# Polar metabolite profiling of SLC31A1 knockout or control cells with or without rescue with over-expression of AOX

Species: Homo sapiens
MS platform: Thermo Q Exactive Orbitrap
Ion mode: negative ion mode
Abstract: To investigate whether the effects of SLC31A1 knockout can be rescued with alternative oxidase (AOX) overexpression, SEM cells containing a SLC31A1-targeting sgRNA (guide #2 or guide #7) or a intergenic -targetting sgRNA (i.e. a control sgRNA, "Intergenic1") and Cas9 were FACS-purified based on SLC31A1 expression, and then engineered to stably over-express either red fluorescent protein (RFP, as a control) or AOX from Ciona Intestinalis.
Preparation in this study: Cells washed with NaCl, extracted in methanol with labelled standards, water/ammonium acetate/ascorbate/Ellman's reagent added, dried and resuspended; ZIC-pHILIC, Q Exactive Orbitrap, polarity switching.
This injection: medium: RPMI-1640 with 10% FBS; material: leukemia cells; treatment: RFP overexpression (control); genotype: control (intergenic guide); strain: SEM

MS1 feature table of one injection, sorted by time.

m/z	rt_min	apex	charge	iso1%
294.070	8.65	8.3e4	-	-
437.080	8.65	8.2e4	-	-
390.037	8.65	7.8e4	-	-
409.008	8.65	7.7e4	-	-
246.062	8.65	7.6e4	-	-
345.028	8.65	7.4e4	-	-
379.070	8.65	6.8e4	-	-
318.097	8.67	5.7e5	1	5
363.057	8.67	3.1e5	-	-
318.052	8.67	1.3e5	-	-
319.048	8.67	7.9e5	-	-
353.993	8.67	5.3e5	-	-
405.068	8.67	3.6e5	-	-
197.022	8.67	2.5e5	-	-
201.982	8.67	2.5e5	-	-
219.176	8.67	2.0e5	-	-
413.095	8.67	1.3e5	-	-
347.026	8.67	1.2e5	-	-
381.050	8.67	1.2e5	-	-
389.035	8.67	1.2e5	-	-
411.079	8.67	1.1e5	-	-
242.176	8.67	9.7e4	-	-
232.984	8.67	9.4e4	-	-
615.184	8.67	9.3e4	-	-
409.044	8.67	8.7e4	-	-
428.096	8.67	8.3e4	-	-
292.087	8.67	7.8e4	-	-
348.063	8.69	8.3e5	-	-
346.047	8.69	1.4e5	-	-
263.041	8.70	2.6e5	-	-
228.000	8.70	1.9e5	-	-
428.052	8.70	1.5e5	-	-
321.015	8.70	1.4e5	-	-
286.920	8.70	1.1e5	-	-
457.088	8.70	1.1e5	-	-
462.079	8.70	1.1e5	-	-
381.109	8.72	1.1e5	1	20
523.073	8.72	9.8e4	-	-
557.144	8.72	9.4e4	1	27
189.004	8.72	6.0e5	-	-
